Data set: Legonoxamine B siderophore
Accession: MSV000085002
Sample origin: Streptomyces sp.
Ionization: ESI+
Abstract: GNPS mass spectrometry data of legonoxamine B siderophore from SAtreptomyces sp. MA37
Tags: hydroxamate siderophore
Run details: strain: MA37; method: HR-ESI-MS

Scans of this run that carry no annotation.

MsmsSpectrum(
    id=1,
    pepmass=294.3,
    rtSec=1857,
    mz_array=np.array([221.8, 202.3, 294.3, 196.8, 202.4, 202.2, 73.6, 196.7, 87.5, 196.9, 196.8, 196.9, 83.0, 87.4, 87.5, 221.8, 221.9]),
    intensity_array=np.array([100, 57, 43, 34, 15, 14, 12, 10, 9, 9, 7, 7, 6, 5, 5, 5, 4])
)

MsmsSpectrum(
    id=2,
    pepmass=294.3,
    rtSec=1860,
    mz_array=np.array([221.8, 202.3, 294.3, 196.8, 202.2, 73.6, 196.7, 196.9, 87.5, 83.0, 294.3]),
    intensity_array=np.array([100, 57, 45, 34, 15, 14, 10, 10, 10, 6, 6])
)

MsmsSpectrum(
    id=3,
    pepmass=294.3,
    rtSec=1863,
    mz_array=np.array([221.8, 202.3, 294.3, 196.8, 202.2, 73.6, 202.4, 196.7, 196.9, 87.5, 83.0]),
    intensity_array=np.array([100, 57, 49, 34, 16, 16, 16, 12, 9, 9, 5])
)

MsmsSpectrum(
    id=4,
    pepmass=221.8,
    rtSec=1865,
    mz_array=np.array([221.8, 202.3, 196.8, 73.6, 202.4, 202.2, 196.7, 196.9, 87.5, 196.8, 83.0, 196.9, 87.4, 87.5, 196.9, 196.7, 184.2, 90.2]),
    intensity_array=np.array([100, 58, 33, 15, 15, 14, 11, 10, 8, 7, 5, 5, 5, 3, 3, 3, 3, 3])
)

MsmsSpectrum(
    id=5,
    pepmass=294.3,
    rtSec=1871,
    mz_array=np.array([221.9, 202.3, 294.3, 196.8, 73.6, 196.7, 196.9, 87.5, 83.0, 87.5]),
    intensity_array=np.array([100, 57, 44, 33, 14, 11, 10, 9, 7, 5])
)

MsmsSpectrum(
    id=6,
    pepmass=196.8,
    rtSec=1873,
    mz_array=np.array([196.8, 55.5, 73.6, 196.9, 196.7, 87.5, 83.0, 89.9, 184.1, 183.4, 70.5, 165.6, 163.0, 65.1, 191.5, 189.3, 53.0]),
    intensity_array=np.array([100, 49, 36, 34, 34, 29, 17, 10, 9, 8, 7, 7, 7, 6, 6, 6, 6])
)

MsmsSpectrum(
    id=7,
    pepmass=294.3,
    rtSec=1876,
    mz_array=np.array([221.8, 202.3, 294.3, 196.8, 73.6, 196.9, 196.7, 87.5, 253.0, 87.5, 83.0]),
    intensity_array=np.array([100, 59, 39, 34, 11, 11, 10, 9, 8, 6, 6])
)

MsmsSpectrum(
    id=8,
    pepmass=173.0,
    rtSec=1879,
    mz_array=np.array([131.9, 55.5, 73.6, 87.5, 73.6, 87.5, 83.0, 89.9]),
    intensity_array=np.array([100, 16, 11, 10, 8, 6, 4, 4])
)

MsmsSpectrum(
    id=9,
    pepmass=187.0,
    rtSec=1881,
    mz_array=np.array([129.0, 145.9, 55.5, 73.6, 105.9, 87.5, 55.9, 83.0, 89.9, 73.6, 87.4, 87.5, 117.9, 71.0, 87.5, 72.9, 184.2, 89.9]),
    intensity_array=np.array([100, 75, 50, 45, 45, 29, 27, 15, 14, 14, 13, 13, 12, 12, 9, 9, 9, 9])
)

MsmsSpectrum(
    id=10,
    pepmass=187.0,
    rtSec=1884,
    mz_array=np.array([129.0, 145.9, 105.9, 55.5, 73.6, 55.9, 87.5, 89.9, 83.0, 71.0, 117.9, 87.4, 87.5, 184.2, 89.9, 73.6, 184.1, 183.5]),
    intensity_array=np.array([100, 79, 43, 31, 30, 22, 17, 16, 13, 10, 10, 9, 9, 8, 7, 7, 6, 6])
)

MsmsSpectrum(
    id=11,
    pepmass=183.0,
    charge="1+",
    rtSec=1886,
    mz_array=np.array([142.0, 98.0, 72.9, 114.0, 113.0, 73.6, 55.5, 88.9]),
    intensity_array=np.array([100, 44, 27, 8, 7, 6, 6, 4])
)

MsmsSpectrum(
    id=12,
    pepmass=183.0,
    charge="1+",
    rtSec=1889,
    mz_array=np.array([142.0, 98.0, 72.9, 114.0, 113.0, 73.6, 55.5]),
    intensity_array=np.array([100, 44, 25, 9, 7, 5, 4])
)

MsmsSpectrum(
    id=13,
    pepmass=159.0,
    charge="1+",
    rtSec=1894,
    mz_array=np.array([129.0, 55.9, 55.5, 73.6, 87.5, 89.9, 71.0, 73.6, 73.6, 83.0, 87.4, 87.5, 118.0, 72.9, 90.2, 89.9, 80.0, 87.5]),
    intensity_array=np.array([100, 48, 42, 33, 27, 23, 22, 20, 18, 15, 12, 12, 11, 11, 8, 8, 7, 7])
)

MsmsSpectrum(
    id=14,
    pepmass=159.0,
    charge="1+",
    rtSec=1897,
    mz_array=np.array([129.0, 55.9, 55.5, 73.6, 87.5, 71.0, 89.9, 87.5, 87.4, 83.0, 90.2, 89.9, 87.5, 90.2, 113.2, 66.0, 91.7, 72.1]),
    intensity_array=np.array([100, 51, 49, 41, 30, 23, 23, 16, 15, 14, 10, 8, 8, 8, 8, 7, 7, 7])
)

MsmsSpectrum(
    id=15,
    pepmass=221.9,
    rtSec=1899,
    mz_array=np.array([221.9, 202.3, 196.8, 73.6, 202.2, 202.4, 196.9, 87.5, 196.7, 83.0, 196.8, 196.9, 87.5, 202.3, 221.9, 87.4, 89.9, 141.0]),
    intensity_array=np.array([100, 57, 33, 16, 15, 14, 10, 10, 9, 6, 6, 6, 5, 4, 4, 4, 4, 3])
)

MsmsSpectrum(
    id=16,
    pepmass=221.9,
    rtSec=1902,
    mz_array=np.array([221.9, 202.3, 196.8, 73.6, 196.7, 87.5, 196.9, 83.0, 87.4, 184.2, 90.2, 53.9, 73.3, 70.0, 122.0]),
    intensity_array=np.array([100, 57, 33, 16, 10, 10, 10, 6, 6, 4, 3, 3, 3, 2, 2])
)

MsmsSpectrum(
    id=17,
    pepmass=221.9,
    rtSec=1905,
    mz_array=np.array([221.9, 202.3, 196.8, 202.2, 202.4, 73.6, 196.9, 87.5, 196.7, 196.8, 83.0, 73.6, 221.9, 87.5, 184.2, 87.4, 196.8, 221.8]),
    intensity_array=np.array([100, 57, 36, 15, 15, 13, 10, 10, 10, 6, 6, 6, 6, 4, 4, 4, 4, 3])
)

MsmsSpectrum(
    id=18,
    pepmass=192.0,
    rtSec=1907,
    mz_array=np.array([116.0, 55.5, 73.6, 73.6, 87.5, 87.5, 83.0, 87.4, 90.2, 90.2, 141.0, 184.2, 142.0, 87.5, 140.9, 59.1, 89.9, 141.9]),
    intensity_array=np.array([100, 65, 38, 35, 34, 24, 20, 19, 14, 13, 12, 11, 10, 10, 10, 10, 10, 9])
)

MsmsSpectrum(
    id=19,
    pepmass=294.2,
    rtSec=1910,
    mz_array=np.array([221.9, 202.3, 294.2, 196.8, 202.2, 202.4, 87.5, 196.7, 196.9, 196.8, 83.0, 221.9, 87.5, 184.2]),
    intensity_array=np.array([100, 57, 47, 34, 15, 13, 11, 10, 10, 7, 6, 6, 5, 4])
)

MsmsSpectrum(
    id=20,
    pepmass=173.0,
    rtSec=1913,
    mz_array=np.array([129.0, 55.5, 73.6, 87.5, 83.0, 87.4, 87.5, 89.9, 131.9, 89.9, 106.5, 141.0, 87.5, 158.7, 142.0, 71.4, 78.8, 60.0]),
    intensity_array=np.array([100, 41, 28, 28, 15, 14, 14, 11, 10, 8, 7, 7, 7, 6, 6, 6, 6, 6])
)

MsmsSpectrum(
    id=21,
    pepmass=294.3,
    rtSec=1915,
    mz_array=np.array([221.9, 202.3, 294.3, 196.8, 73.6, 202.2, 202.4, 196.9, 87.5, 196.7, 196.8, 83.0, 294.3, 87.4, 87.5, 196.9]),
    intensity_array=np.array([100, 56, 49, 34, 16, 14, 14, 11, 11, 10, 7, 5, 5, 5, 5, 4])
)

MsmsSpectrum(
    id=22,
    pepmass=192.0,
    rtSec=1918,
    mz_array=np.array([116.0, 55.5, 73.6, 87.5, 73.6, 83.0, 87.4, 87.5, 73.6, 89.9, 102.9, 87.5, 146.0, 184.1, 183.9, 184.2, 53.1, 143.8]),
    intensity_array=np.array([100, 50, 40, 25, 18, 17, 15, 12, 11, 11, 10, 10, 9, 8, 8, 8, 7, 7])
)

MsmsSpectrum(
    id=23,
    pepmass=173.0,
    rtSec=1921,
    mz_array=np.array([129.0, 55.5, 73.6, 87.5, 83.0, 73.6, 87.5, 89.9, 131.9, 87.4, 87.5, 87.5, 61.5, 76.1, 73.6, 90.2, 90.2, 87.5]),
    intensity_array=np.array([100, 39, 34, 23, 16, 12, 11, 10, 10, 10, 9, 8, 6, 6, 6, 6, 6, 6])
)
